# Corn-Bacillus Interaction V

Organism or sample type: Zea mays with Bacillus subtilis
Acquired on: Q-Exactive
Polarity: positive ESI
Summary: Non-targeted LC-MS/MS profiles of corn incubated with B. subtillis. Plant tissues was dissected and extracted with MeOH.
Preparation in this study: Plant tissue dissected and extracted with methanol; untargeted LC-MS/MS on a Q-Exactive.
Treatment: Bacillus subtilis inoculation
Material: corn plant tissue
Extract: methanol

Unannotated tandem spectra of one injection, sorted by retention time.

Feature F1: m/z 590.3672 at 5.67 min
strong (>30%): 590.3671
medium (5-30%): 189.1275 216.1387 234.1490 244.1331 262.1435 280.1540 358.1996 418.2197 470.3244 530.3457 531.3467
weak (<5%): 188.1437 190.1592 207.1381 216.1016 217.1255 217.1444 218.1547 235.1358 235.1553 281.1417 281.1676 302.1375 419.2236 471.3289 474.2822 478.2429

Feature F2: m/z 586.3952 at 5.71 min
strong (>30%): 235.1330 263.1275 281.1377
medium (5-30%): 189.1283 217.1228 236.1364 245.1165 264.1310 280.1545 282.1409 299.1485 337.2003 338.2040 421.2564 422.2601
weak (<5%): 93.0700 107.0854 121.1012 149.0958 171.0652 175.1122 201.1270 234.1489 242.1010 335.1953 354.2274 447.3496 526.3731

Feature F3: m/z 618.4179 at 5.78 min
strong (>30%): 239.0915
medium (5-30%): 193.0860 195.1040 211.0964 221.0815 223.1477 240.0957 257.1024 269.1488 277.1479 279.1563 294.1330 295.1564 313.1642 335.2186 421.2650 445.2742 446.2658 557.3922 558.3929 559.4027
weak (<5%): 175.0771 197.0824 222.0868 299.1157 305.1419 311.1632 369.2289

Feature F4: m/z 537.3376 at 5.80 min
strong (>30%): 236.1281 254.1385 282.2783 296.1485
medium (5-30%): 149.0965 166.0499 190.1224 191.1069 208.0638 208.1332 218.1176 219.1013 237.1153 237.1347 250.1435 262.1071 272.1481 278.1381 281.2948 283.2837 299.3049 300.3081 366.2639 408.2751 426.2852
weak (<5%): 314.1645 384.2821 496.4079

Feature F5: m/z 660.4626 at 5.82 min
strong (>30%): 221.0809 249.0757 267.0862 285.0964
medium (5-30%): 175.0771 177.0912 193.0863 195.1043 197.0810 223.0972 235.1366 239.0912 250.0817 253.1473 268.0941 286.1049 299.1544 341.1598
weak (<5%): 81.0706 159.0824 205.0884 211.0994 222.0869 267.0598 335.2224 447.3538 554.4138 600.4333

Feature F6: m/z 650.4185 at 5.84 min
strong (>30%): 292.1540 590.4034 591.4055 650.4223
medium (5-30%): 182.0833 183.0676 218.1575 223.0988 246.1534 264.1629 284.1484 293.1614 310.1697 350.1670 363.2343 396.2825 478.2834 509.4650 568.4254
weak (<5%): 135.1180 191.1448 200.0930 236.1668 241.1119 277.1568 283.2665 285.1570 323.1620

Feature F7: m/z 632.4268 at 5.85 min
strong (>30%): 211.0967
medium (5-30%): 165.0914 193.0863 205.1223 212.1001 248.1282 266.1386 271.1170 293.1718 294.1761
weak (<5%): 91.0581 107.0855 121.1028 149.0970 161.1351 169.0500 211.0687 218.1569 229.1109 249.1353 253.1111 267.1453 284.1543 315.1754 333.1867 383.2511 447.3553 572.3994

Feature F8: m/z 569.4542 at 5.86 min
strong (>30%): 149.0599 205.1227 219.1743
medium (5-30%): 89.0606 107.0505 133.0871 163.1134 183.0652 206.1291 251.0940 264.1256 279.1947 282.1389 292.1587 329.1428 447.3547
weak (<5%): 85.1018 109.1014 150.0649 165.0565 192.1404 220.1788 225.1143 261.1866 297.1139 329.1801 385.2059 494.5743

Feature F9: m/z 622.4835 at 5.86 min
strong (>30%): 234.1493 273.1958 280.1538 345.1810 363.1917
medium (5-30%): 205.1357 233.1315 244.1720 245.1706 246.1891 251.1419 259.1851 262.1484 271.1826 274.2033 279.1377 289.1945 298.1680 299.1803 307.2075 317.1909 321.1876 335.2009 346.1911 375.2679 419.2610 431.3320 447.3520

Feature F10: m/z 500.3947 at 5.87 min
strong (>30%): 223.0967 241.1071
medium (5-30%): 131.0857 137.0598 167.1090 177.0912 195.1016 205.0864 224.1003 242.1103
weak (<5%): 121.1021 135.0817 149.0981 159.0820 178.0959 196.1086 223.0764 241.0838 254.1417 353.2376 447.3526 448.3588

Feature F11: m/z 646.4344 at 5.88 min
strong (>30%): 646.4293
medium (5-30%): 161.0961 207.1381 216.1384 225.1123 234.1489 244.1333 257.1017 262.1437 280.1540 285.1324 414.2610 474.2825 534.3033 586.4082 587.4120
weak (<5%): 179.1091 189.1274 203.1065 231.1019 277.1113 281.1608 291.1233 302.1357 305.1787 362.1568 475.2859 526.3864

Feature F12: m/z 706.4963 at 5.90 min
strong (>30%): 383.1409 439.2034 495.2660 551.3286 607.3914 663.4542
medium (5-30%): 327.0777 384.1440 440.2068 496.2692 552.3318 577.5170 608.3946 664.4573
weak (<5%): 81.0700 83.0857 95.0855 109.1013 328.0814 441.2112 447.3470 497.2719 553.3345 576.5075 578.5214 609.3979 665.4606

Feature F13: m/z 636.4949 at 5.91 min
strong (>30%): 289.1906 317.1857 335.1964
medium (5-30%): 85.0285 205.1701 219.1494 244.1695 251.1391 262.1797 271.1802 290.1942 318.1892 336.1995 577.4581
weak (<5%): 100.1121 176.1435 189.1147 205.1342 206.1735 216.1751 223.1443 261.1960 263.1848 290.1705 307.2012 353.2070 447.3400 465.3321

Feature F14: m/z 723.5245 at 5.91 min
strong (>30%): 277.1542 343.2020 361.2124 362.2161
medium (5-30%): 249.1597 270.1890 288.1953 289.2028 295.1647 305.1498 315.2064 334.2071 344.2052 361.1700 363.2246 379.2232 380.2297 491.3474 551.3735 663.4944 664.5100
weak (<5%): 231.1527 232.1365 297.2007 299.2154 304.1587 337.1801 447.3560

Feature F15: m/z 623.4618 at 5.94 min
strong (>30%): 335.1965 465.3348
medium (5-30%): 88.0764 192.1401 238.1114 251.1426 264.1222 279.1384 281.1425 282.1097 282.1391 336.1999 353.2133 409.2707 466.3447 539.4169
weak (<5%): 217.1258 233.1305 236.1310 265.1254 272.1690 290.1783 297.1498 307.2054 320.1893 368.2515 410.2790 452.2260

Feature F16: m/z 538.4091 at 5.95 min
strong (>30%): 236.1286 254.1383 281.2951 282.2835 283.2821
medium (5-30%): 85.1021 88.0765 89.0607 190.1255 209.1199 271.2670 299.3053
weak (<5%): 87.0812 95.0862 103.0762 111.1176 121.1023 133.0872 145.1026 181.1241 208.1354 237.1343 255.1442 256.2666 299.0668 300.3123 311.2975 447.3537

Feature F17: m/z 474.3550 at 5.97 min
strong (>30%): 474.3556
medium (5-30%): 155.0703 169.0498 197.0812 251.0467 307.1088 362.2311 363.1721
weak (<5%): 123.0817 127.0770 137.0614 141.0562 156.0756 169.0884 173.0832 183.0651 201.0778 215.0914 250.1072 252.0522 271.1572 285.2091 305.1317 308.1155 363.2395 364.1766 419.2414 447.3540

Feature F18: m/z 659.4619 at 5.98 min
strong (>30%): 599.4399 659.4636
medium (5-30%): 223.1469 249.0787 269.1537 335.2248 353.2135 465.3418 577.4637 600.4583
weak (<5%): 139.1242 219.1015 221.0834 261.0337 267.0888 268.0940 274.1481 285.1010 341.1654 381.2760 443.3329 539.4253 595.0386

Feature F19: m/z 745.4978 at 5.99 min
strong (>30%): 379.2233 685.4791 686.4809 745.4966
medium (5-30%): 117.0923 165.1404 249.1635 295.1682 491.3564 663.5062 664.5034
weak (<5%): 133.0871 413.3673 492.3568 495.8736 529.3730

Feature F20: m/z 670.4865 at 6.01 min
strong (>30%): 182.0814 237.0759 244.1331 246.1492 255.0866 290.1382 308.1499 336.1441 396.2741
medium (5-30%): 200.0945 209.0841 210.0790 219.0661 228.0908 238.1449 247.1567 256.1581 284.1492 291.1467 311.1493 322.2072 337.1532 340.2185 392.2092 414.2928 456.3057 498.3412 610.4708

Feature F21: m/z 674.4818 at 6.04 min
strong (>30%): 193.0860 195.1016 221.0811 239.0915 257.1018
medium (5-30%): 165.0910 175.0755 194.0925 196.1052 211.0965 217.0860 222.0878 235.0961 240.0949 245.0800 258.1049 263.0913 277.1066 313.1639 319.1551 369.2276 447.3456
weak (<5%): 107.0503 189.0905 237.0796 295.1586 314.1667 337.1637

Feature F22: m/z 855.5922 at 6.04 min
strong (>30%): 314.1746 332.1855 360.1809 378.1913
medium (5-30%): 268.1694 286.1800 296.1639 305.1745 315.1812 333.1954 342.1698 361.1841 379.1948 396.2029 420.2012 434.2541 452.2628
weak (<5%): 81.0707 95.0865 287.1681 297.1720 316.1951 324.1640 343.1784 378.1464 435.2646 453.2758 494.2846

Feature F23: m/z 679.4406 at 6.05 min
strong (>30%): 193.0861 221.0811 239.0915 257.1017 439.2040 495.2662 551.3299 551.5040 607.3912 663.4542 679.4398
medium (5-30%): 95.0867 195.1044 211.0966 223.1478 240.0949 258.1091 269.1538 313.1641 327.0834 381.2823 383.1406 423.2856 496.2699 552.3353 577.4570 608.3934 664.4531

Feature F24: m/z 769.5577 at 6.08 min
strong (>30%): 288.1592 334.1647 352.1758 408.2384
medium (5-30%): 242.1540 243.1373 260.1643 261.1453 270.1487 289.1669 298.1436 306.1694 316.1542 335.1682 353.1792 409.2417
weak (<5%): 215.1436 244.1691 252.1378 261.1689 271.1547 272.1642 279.1592 307.1721 317.1577 362.2333 390.2281 447.3472

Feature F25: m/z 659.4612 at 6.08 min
strong (>30%): 223.1446 599.4398 659.4612
medium (5-30%): 139.1249 224.1507 269.1494 270.1562 333.1464 335.2017 335.2760 353.2066 381.2742 443.3272 465.3332 487.3146 577.4580 600.4420
weak (<5%): 81.0708 95.0865 251.1424 277.2191 313.2772 331.2041 357.2568 488.3175 547.3417 578.4700 599.3499

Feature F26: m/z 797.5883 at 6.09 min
strong (>30%): 288.1635 316.1548 334.1646 352.1755 353.1786 408.2397
medium (5-30%): 117.0919 223.0867 242.1570 243.1402 260.1686 270.1511 272.1684 274.1465 298.1477 300.1609 306.1730 328.1620 330.1356 330.8072 335.1725 344.1543 348.1508 366.1605 390.1589 408.1713 409.2462 797.5972

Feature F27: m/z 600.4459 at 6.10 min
strong (>30%): 179.0704 197.0810 225.0759 253.1433
medium (5-30%): 81.0708 135.0818 137.0598 180.0740 181.0885 198.0871 207.0654 213.0795 226.0830 254.1511 281.1377 295.1948 297.2085 299.1540 309.2059 337.2043 421.2637 447.3554
weak (<5%): 95.0858 151.0762 153.0925 211.0633 282.1439 310.2131

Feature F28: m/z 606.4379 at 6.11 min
strong (>30%): 217.1226 258.1486 276.1591 322.1646 336.1801 434.2905 606.4355
medium (5-30%): 149.0980 172.1122 189.1277 190.1257 216.1419 218.1259 233.1325 234.1505 235.1331 236.1401 259.1519 277.1622 304.1538 308.1539 323.1678 335.2757 337.1898 363.2706 364.1755 435.2928 494.3202

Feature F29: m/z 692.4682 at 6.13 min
strong (>30%): 251.0915 692.4661
medium (5-30%): 87.0449 161.0978 190.9045 205.0889 207.1047 252.0990 253.1108 259.1485 277.1582 305.1512 480.3402 610.4751 632.4471 633.4445
weak (<5%): 81.0709 124.0820 182.0833 189.0929 235.0979 284.1514 325.1706 520.3329 550.7595 580.3560

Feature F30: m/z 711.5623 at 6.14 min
strong (>30%): 134.9819 308.1487
medium (5-30%): 81.0708 95.0858 216.1421 234.1529 244.1369 251.0958 262.1438 278.1423 280.1587 290.1383 309.1518 326.1656 364.2189 598.5005 599.4991 600.5170
weak (<5%): 97.1022 174.1297 211.0625 218.1570 250.1467 264.1273 322.1324 365.2230 447.3513 577.5250

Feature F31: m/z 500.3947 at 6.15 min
strong (>30%): 167.0341
medium (5-30%): 125.0234 168.0374 169.0499 185.0445 241.1073 259.1180
weak (<5%): 126.0282 139.0394 141.0566 186.0505 187.0630 203.0584 223.0972 242.1144 243.1239 255.2450 315.1857 447.3481

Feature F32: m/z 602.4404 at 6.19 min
strong (>30%): 602.4394
medium (5-30%): 227.0916 490.3138 491.3171
weak (<5%): 135.0806 137.0614 153.0911 163.0755 177.0936 179.1096 181.0861 195.1021 199.0994 205.0891 209.0812 223.0969 225.0763 228.0951 251.0954 255.0905 269.1017 279.1631 283.1535 325.1647 360.1778 378.1892 379.1981 490.2470

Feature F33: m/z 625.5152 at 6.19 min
strong (>30%): 192.1386 264.1231 282.1328
medium (5-30%): 163.1144 165.1283 190.1228 193.1431 218.1211 236.1280 265.1269 283.1364 338.2017
weak (<5%): 85.1016 107.0498 150.0932 168.1045 190.9037 194.0835 225.0791 238.1461 284.1403 324.2199 410.3839 447.3534 538.0257

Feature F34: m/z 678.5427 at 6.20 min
strong (>30%): 273.1960 345.1813 363.1912 495.2659
medium (5-30%): 100.1132 101.0709 147.1186 181.0516 244.1699 245.1697 246.1890 251.1403 271.1849 274.1995 279.1377 289.1909 299.1778 317.1858 335.2016 346.1840 364.2006 383.1407 419.2596 439.2036 551.3277 551.5029 607.3916 663.4658

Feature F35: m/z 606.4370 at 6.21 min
strong (>30%): 322.1647
medium (5-30%): 217.1262 227.0912 258.1528 276.1590 280.1583 304.1541 323.1694 434.2908 435.3002 495.2949 546.4257 547.4141
weak (<5%): 135.0812 137.0615 153.0929 176.1080 181.0874 192.0676 209.0837 216.1413 220.1364 234.1509 235.1345 277.1654 322.1305 388.2884 496.3023

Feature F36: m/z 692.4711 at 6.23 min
strong (>30%): 632.4518 692.4702
medium (5-30%): 182.0837 190.9039 211.0630 228.0908 520.3298 610.4757 633.4681
weak (<5%): 88.9342 89.0550 89.0608 95.0868 117.0918 121.8715 160.0202 164.9847 238.1464 256.1581 284.1548 300.6916 498.3460 611.4864

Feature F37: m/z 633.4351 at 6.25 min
strong (>30%): 521.3079 633.4349
medium (5-30%): 129.9879 297.0624 409.1835 522.3127 523.3330
weak (<5%): 90.9773 93.9143 175.9311 252.2118 269.2521 283.2667 355.8967 391.1777 410.1925 411.2016 471.6703 505.3182

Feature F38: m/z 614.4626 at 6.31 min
strong (>30%): 175.0781 177.0912 193.0865 203.0731 221.0847 235.0964 267.0862 281.1013
medium (5-30%): 89.0604 133.0873 147.0822 149.0611 176.0809 178.0966 222.0863 223.0982 236.1025 239.0574 239.0957 241.0740 249.0798 253.1090 268.0929 277.1469 323.1541 447.3499 454.0675 607.3464

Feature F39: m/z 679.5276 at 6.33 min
strong (>30%): 279.1337 391.2595 409.2706
medium (5-30%): 205.1339 233.1290 251.1391 280.1376 297.1445 307.2064 335.1969 335.2678 353.2081 392.2637 410.2755 437.3392 439.2029 465.3322 466.3364 483.3409 495.2657 496.2693 521.3948 522.3986 551.3306 551.5095 595.4673 607.3904 679.5275

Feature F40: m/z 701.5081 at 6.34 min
strong (>30%): 701.5089
medium (5-30%): 129.9880 431.2610 459.3194 589.3920
weak (<5%): 89.0604 119.0873 197.9766 251.1424 375.1939 460.3238 488.3054 571.3828 590.3984

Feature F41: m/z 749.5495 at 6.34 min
strong (>30%): 749.5487
weak (<5%): 87.0447 89.0604 102.0687 129.9888 133.0876 178.9630 197.0837 240.8081 274.1226 288.1620 333.1484 360.1505 362.1658 378.1599 445.2740 575.4153 643.5390 649.4897 709.3918

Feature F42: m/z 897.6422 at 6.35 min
strong (>30%): 388.1762 406.1864
medium (5-30%): 296.1638 314.1740 324.1588 332.1901 342.1699 343.1799 360.1817 370.1661 389.1867 407.1902 462.2469 463.2635 480.2695 731.4584
weak (<5%): 268.1719 278.1578 315.1836 316.1965 325.1684 326.1789 344.1895 364.1790 371.1727 378.1967 406.1375 536.3303

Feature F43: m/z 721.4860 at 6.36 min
strong (>30%): 721.4867
medium (5-30%): 221.0844 239.0958 249.0794 267.0867 285.0967 335.2021 609.3732 661.4780
weak (<5%): 92.1288 102.0685 129.9889 134.9835 175.0771 178.9944 193.0887 203.0727 268.0909 279.1370 286.1059 341.1654 549.3469 699.7206

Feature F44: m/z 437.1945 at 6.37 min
strong (>30%): 437.1938
medium (5-30%): 89.0598 133.0875 239.1515
weak (<5%): 76.0065 88.0052 129.9891 162.9989 180.0579 195.1246 227.2035 365.2530 424.9732

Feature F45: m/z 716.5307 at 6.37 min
strong (>30%): 193.0861 221.0811 249.0757 267.0863 285.0967 341.1594
medium (5-30%): 161.0623 175.0757 177.0913 195.1017 203.0738 205.0893 222.0873 223.0966 239.0916 250.0828 268.0900 286.0999 323.1548 342.1681 397.2296 447.3558
weak (<5%): 129.9887 133.0661 194.0911 240.0974 267.0603 277.1465

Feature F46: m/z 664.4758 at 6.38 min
strong (>30%): 552.3515 664.4792
medium (5-30%): 90.9774 101.0720 216.1410 232.1349 234.1530 260.1307 262.1468 278.1385 279.1460 290.2143 327.0818 380.2137 383.1481 384.1500 439.2116 440.2193 495.2655 496.2737 551.3397 553.3635 607.3994
weak (<5%): 135.1177 334.2060 396.2435 492.3356 608.4054

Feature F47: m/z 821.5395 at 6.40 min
strong (>30%): 219.1016 265.1068 283.1171 821.5375
medium (5-30%): 191.1090 201.0934 237.1166 247.1008 277.1581 284.1253 374.2028 476.2726 761.5358
weak (<5%): 77.0638 97.9958 107.0865 175.1126 233.1191 248.1017 268.3019 420.2047 649.4144 762.5399

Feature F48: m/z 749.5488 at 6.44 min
strong (>30%): 749.5482
weak (<5%): 80.0552 102.0681 115.0765 117.0919 125.0041 129.9889 198.0851 233.7475 244.1352 246.1519 287.1389 290.1435 323.2622 334.1334

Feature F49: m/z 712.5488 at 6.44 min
strong (>30%): 134.9837 164.0708 210.0795 250.1480 266.1393 278.1387 279.1411 294.1387 304.1224 322.1279 334.2017 350.1961 368.2079 378.1901 424.2688
medium (5-30%): 101.0723 192.0682 232.1374 238.0747 276.1284 295.1394 312.1120 312.1480 323.1375 425.2816 498.3523 554.4193 599.5122

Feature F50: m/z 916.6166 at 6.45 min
strong (>30%): 286.1809 314.1746 332.1855 916.6123
medium (5-30%): 81.0706 124.0879 177.0932 259.1360 268.1739 296.1687 305.1419 315.1830 323.1550 333.1944 342.1750 360.1815 378.1973 379.2003 396.7633 486.2892 572.3314 628.7842 684.4431 743.4889 856.6149 857.6083
weak (<5%): 514.5758 679.6534

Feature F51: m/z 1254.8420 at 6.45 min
strong (>30%): 259.1743
medium (5-30%): 203.1105 219.1790 259.1451 260.1728 323.1637
weak (<5%): 111.9251 163.0409 163.1142 219.1048 451.4904 605.8956
